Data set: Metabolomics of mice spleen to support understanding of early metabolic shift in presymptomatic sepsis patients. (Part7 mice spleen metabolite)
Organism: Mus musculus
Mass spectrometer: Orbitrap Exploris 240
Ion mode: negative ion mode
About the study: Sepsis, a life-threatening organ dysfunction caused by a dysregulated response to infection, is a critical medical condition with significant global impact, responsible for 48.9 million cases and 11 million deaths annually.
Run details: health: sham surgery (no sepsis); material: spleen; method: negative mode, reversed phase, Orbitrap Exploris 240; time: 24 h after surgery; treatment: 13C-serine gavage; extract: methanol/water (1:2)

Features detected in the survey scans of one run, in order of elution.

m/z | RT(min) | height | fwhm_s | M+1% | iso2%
594.760 | 6.06 | 2.0e5 | 3 | 66 | -
287.016 | 6.06 | 1.1e5 | 3 | - | -
112.988 | 6.06 | 1.0e5 | 5 | - | -
639.348 | 6.06 | 9.3e4 | 3 | - | -
353.029 | 6.06 | 8.4e4 | 3 | - | -
129.056 | 6.06 | 8.2e4 | 5 | - | -
269.073 | 6.06 | 8.1e4 | 3 | - | -
324.990 | 6.06 | 7.9e4 | 3 | - | -
419.016 | 6.06 | 7.4e4 | 3 | - | -
357.214 | 6.06 | 6.6e4 | 3 | - | -
296.092 | 6.06 | 5.1e4 | 3 | - | -
503.215 | 6.07 | 3.8e5 | 2 | - | -
339.992 | 6.07 | 3.0e5 | 3 | - | -
348.160 | 6.07 | 1.8e5 | 3 | - | -
581.321 | 6.07 | 1.3e5 | 3 | 41 | -
341.000 | 6.07 | 1.2e5 | 3 | 13 | -
375.968 | 6.07 | 1.2e5 | 3 | - | -
254.114 | 6.07 | 1.1e5 | 3 | - | -
581.256 | 6.07 | 1.1e5 | 3 | 46 | -
376.976 | 6.07 | 8.6e4 | 3 | - | -
341.989 | 6.07 | 8.0e4 | 3 | - | -
344.183 | 6.07 | 7.6e4 | 3 | - | -
377.966 | 6.07 | 7.5e4 | 3 | - | -
462.151 | 6.07 | 7.5e4 | 3 | - | -
680.879 | 6.07 | 7.4e4 | 3 | - | -
948.025 | 6.07 | 7.0e4 | 3 | - | -
436.197 | 6.07 | 6.4e4 | 3 | - | -
277.100 | 6.07 | 6.1e4 | 3 | - | -
385.998 | 6.07 | 5.7e4 | 3 | - | -
346.026 | 6.07 | 4.9e4 | 3 | - | -
392.108 | 6.08 | 2.2e5 | 2 | - | -
692.362 | 6.08 | 1.5e5 | 3 | 65 | -
378.040 | 6.08 | 1.5e5 | 3 | - | -
443.176 | 6.08 | 1.0e5 | 3 | - | -
346.102 | 6.08 | 8.3e4 | 3 | - | -
709.329 | 6.08 | 7.8e4 | 3 | - | -
411.225 | 6.08 | 6.4e4 | 3 | - | -
423.037 | 6.09 | 2.6e5 | 3 | - | -
741.358 | 6.09 | 2.0e5 | 3 | 35 | -
272.162 | 6.09 | 1.7e5 | 3 | - | -
316.188 | 6.09 | 1.5e5 | 3 | - | -
413.008 | 6.09 | 1.3e5 | 3 | - | -
302.172 | 6.09 | 9.3e4 | 3 | - | -
582.290 | 6.09 | 8.5e4 | 2 | - | -
402.979 | 6.09 | 5.4e4 | 3 | - | -
376.188 | 6.10 | 2.1e5 | 7 | 24 | -
366.180 | 6.10 | 2.1e5 | 3 | - | -
393.199 | 6.10 | 1.6e5 | 3 | - | -
171.012 | 6.10 | 9.3e4 | 7 | - | -
530.239 | 6.10 | 7.2e4 | 2 | - | -
560.367 | 6.10 | 5.4e4 | 3 | - | -
373.070 | 6.10 | 4.8e4 | 12 | - | -
357.251 | 6.11 | 3.4e5 | 3 | 17 | -
465.097 | 6.11 | 1.9e5 | 3 | - | -
475.126 | 6.11 | 1.6e5 | 3 | - | -
132.868 | 6.11 | 1.4e5 | 15 | - | -
455.069 | 6.11 | 1.3e5 | 3 | - | -
433.210 | 6.11 | 9.7e4 | 3 | - | -
437.053 | 6.11 | 9.6e4 | 3 | - | -
356.200 | 6.11 | 7.2e4 | 3 | - | -
396.021 | 6.12 | 3.1e5 | 3 | - | -
366.016 | 6.12 | 1.8e5 | 3 | - | -
308.125 | 6.12 | 1.4e5 | 4 | - | -
320.162 | 6.12 | 1.2e5 | 3 | - | -
315.117 | 6.12 | 1.1e5 | 5 | - | -
355.987 | 6.12 | 9.9e4 | 3 | - | -
156.103 | 6.12 | 5.8e4 | 4 | - | -
375.121 | 6.13 | 2.9e5 | 3 | - | -
358.198 | 6.13 | 2.2e5 | 3 | - | -
288.157 | 6.13 | 1.8e5 | 5 | 14 | -
361.053 | 6.13 | 8.2e4 | 3 | - | -
277.086 | 6.13 | 6.9e4 | 3 | - | -
355.199 | 6.13 | 6.3e4 | 4 | - | -
463.260 | 6.13 | 5.9e4 | 4 | - | -
360.029 | 6.15 | 3.7e5 | 3 | - | -
274.120 | 6.15 | 3.4e5 | 3 | - | -
374.097 | 6.15 | 3.1e5 | 3 | - | -
491.291 | 6.15 | 3.0e5 | 3 | 25 | -
300.193 | 6.15 | 2.9e5 | 3 | - | -
245.114 | 6.15 | 2.3e5 | 3 | - | -
563.111 | 6.15 | 2.2e5 | 4 | - | -
394.998 | 6.15 | 2.1e5 | 3 | - | -
286.177 | 6.15 | 1.7e5 | 3 | - | -
401.032 | 6.15 | 1.6e5 | 2 | - | -
271.070 | 6.15 | 1.3e5 | 3 | - | -
350.000 | 6.15 | 1.1e5 | 3 | - | -
414.185 | 6.15 | 1.0e5 | 3 | - | -
384.969 | 6.15 | 6.3e4 | 3 | - | -
205.035 | 6.15 | 6.3e4 | 5 | - | -
471.208 | 6.15 | 6.3e4 | 3 | - | -
398.184 | 6.15 | 5.7e4 | 3 | - | -
464.165 | 6.16 | 4.5e5 | 3 | - | -
348.005 | 6.16 | 4.0e5 | 3 | - | -
386.149 | 6.16 | 3.7e5 | 3 | - | -
349.013 | 6.16 | 3.4e5 | 3 | 18 | -
328.092 | 6.16 | 2.8e5 | 3 | - | -
396.178 | 6.16 | 2.3e5 | 3 | - | -
371.230 | 6.16 | 2.0e5 | 3 | - | -
629.316 | 6.16 | 2.0e5 | 2 | - | -
343.149 | 6.16 | 1.8e5 | 3 | - | -
532.163 | 6.16 | 1.7e5 | 3 | - | -
416.194 | 6.16 | 1.7e5 | 3 | - | -
413.168 | 6.16 | 1.6e5 | 3 | - | -
385.257 | 6.16 | 1.5e5 | 3 | - | -
329.081 | 6.16 | 1.5e5 | 3 | - | -
370.084 | 6.16 | 1.3e5 | 3 | - | -
431.287 | 6.16 | 1.2e5 | 3 | - | -
457.304 | 6.16 | 1.1e5 | 3 | - | -
394.198 | 6.16 | 1.0e5 | 5 | - | -
338.984 | 6.16 | 1.0e5 | 3 | - | -
378.166 | 6.16 | 1.0e5 | 3 | - | -
388.145 | 6.16 | 9.9e4 | 3 | - | -
319.052 | 6.16 | 9.6e4 | 3 | - | -
355.028 | 6.16 | 8.8e4 | 3 | - | -
364.188 | 6.16 | 8.7e4 | 3 | - | -
407.207 | 6.16 | 8.6e4 | 3 | - | -
297.143 | 6.16 | 8.3e4 | 3 | - | -
394.011 | 6.16 | 8.0e4 | 3 | - | -
230.153 | 6.16 | 7.8e4 | 3 | - | -
337.976 | 6.16 | 6.8e4 | 3 | - | -
390.016 | 6.16 | 6.3e4 | 3 | - | -
312.193 | 6.16 | 6.0e4 | 3 | - | -
346.209 | 6.17 | 2.4e5 | 3 | - | -
364.049 | 6.17 | 2.4e5 | 5 | - | -
300.204 | 6.17 | 2.1e5 | 3 | - | -
451.168 | 6.17 | 1.7e5 | 3 | - | -
403.183 | 6.17 | 1.5e5 | 2 | - | -
402.149 | 6.17 | 1.2e5 | 3 | - | -
485.223 | 6.17 | 1.1e5 | 3 | - | -
558.237 | 6.17 | 9.9e4 | 4 | - | -
366.046 | 6.17 | 9.6e4 | 4 | - | -
324.133 | 6.17 | 9.2e4 | 2 | - | -
573.753 | 6.17 | 9.2e4 | 3 | - | -
354.021 | 6.17 | 7.3e4 | 3 | - | -
145.051 | 6.17 | 7.0e4 | 5 | - | -
328.073 | 6.17 | 6.3e4 | 3 | - | -
814.423 | 6.17 | 5.2e4 | 3 | - | -
356.017 | 6.17 | 5.2e4 | 7 | - | -
420.218 | 6.18 | 3.5e5 | 3 | - | -
148.044 | 6.18 | 2.7e5 | 3 | - | -
142.051 | 6.18 | 2.6e5 | 3 | - | -
465.272 | 6.18 | 1.8e5 | 3 | - | -
713.375 | 6.18 | 1.8e5 | 3 | - | -
495.283 | 6.18 | 1.4e5 | 2 | - | -
453.226 | 6.18 | 1.4e5 | 3 | - | -
334.977 | 6.18 | 1.3e5 | 2 | - | -
782.406 | 6.18 | 8.8e4 | 3 | - | -
289.980 | 6.18 | 8.0e4 | 3 | - | -
526.230 | 6.18 | 7.9e4 | 3 | - | -
315.927 | 6.18 | 7.5e4 | 3 | - | -
710.363 | 6.18 | 5.1e4 | 3 | - | -
426.171 | 6.19 | 4.1e5 | 3 | - | -
370.002 | 6.19 | 3.4e5 | 3 | - | -
335.034 | 6.19 | 3.0e5 | 3 | - | -
303.096 | 6.19 | 1.7e5 | 3 | - | -
325.005 | 6.19 | 1.7e5 | 3 | - | -
525.088 | 6.19 | 1.4e5 | 3 | - | -
432.153 | 6.19 | 1.4e5 | 3 | - | -
849.448 | 6.19 | 1.2e5 | 3 | - | -
117.056 | 6.19 | 1.2e5 | 3 | - | -
349.102 | 6.19 | 9.6e4 | 3 | - | -
515.059 | 6.19 | 9.4e4 | 3 | - | -
538.235 | 6.19 | 9.1e4 | 3 | - | -
376.037 | 6.19 | 9.0e4 | 3 | - | -
361.971 | 6.19 | 8.9e4 | 3 | - | -
229.119 | 6.19 | 8.2e4 | 3 | - | -
334.026 | 6.19 | 7.9e4 | 3 | - | -
336.157 | 6.19 | 7.5e4 | 5 | - | -
279.951 | 6.19 | 7.0e4 | 3 | - | -
327.002 | 6.19 | 6.9e4 | 3 | - | -
304.047 | 6.19 | 6.9e4 | 3 | - | -
234.061 | 6.19 | 6.7e4 | 3 | - | -
403.021 | 6.19 | 6.2e4 | 3 | - | -
362.978 | 6.19 | 6.0e4 | 3 | - | -
480.964 | 6.19 | 5.9e4 | 3 | - | -
494.274 | 6.19 | 5.7e4 | 4 | - | -
236.106 | 6.19 | 5.5e4 | 3 | - | -
378.036 | 6.19 | 5.4e4 | 3 | - | -
351.078 | 6.19 | 5.0e4 | 3 | - | -
354.008 | 6.20 | 3.9e5 | 3 | - | -
399.189 | 6.20 | 3.6e5 | 3 | - | -
554.147 | 6.20 | 3.4e5 | 3 | - | -
590.124 | 6.20 | 3.0e5 | 3 | - | -
620.135 | 6.20 | 1.8e5 | 3 | - | -
333.107 | 6.20 | 1.8e5 | 3 | - | -
389.984 | 6.20 | 1.6e5 | 3 | - | -
355.015 | 6.20 | 1.6e5 | 3 | - | -
356.004 | 6.20 | 1.4e5 | 3 | - | -
360.982 | 6.20 | 1.4e5 | 3 | - | -
568.300 | 6.20 | 1.3e5 | 2 | - | -
338.149 | 6.20 | 1.3e5 | 4 | - | -
390.992 | 6.20 | 1.1e5 | 3 | - | -
367.044 | 6.20 | 1.1e5 | 3 | - | -
391.981 | 6.20 | 1.1e5 | 3 | - | -
371.999 | 6.20 | 1.1e5 | 3 | - | -
523.219 | 6.20 | 9.4e4 | 4 | - | -
592.121 | 6.20 | 9.4e4 | 3 | - | -
889.443 | 6.20 | 8.6e4 | 3 | - | -
484.197 | 6.20 | 8.2e4 | 3 | - | -
360.042 | 6.20 | 7.2e4 | 3 | - | -
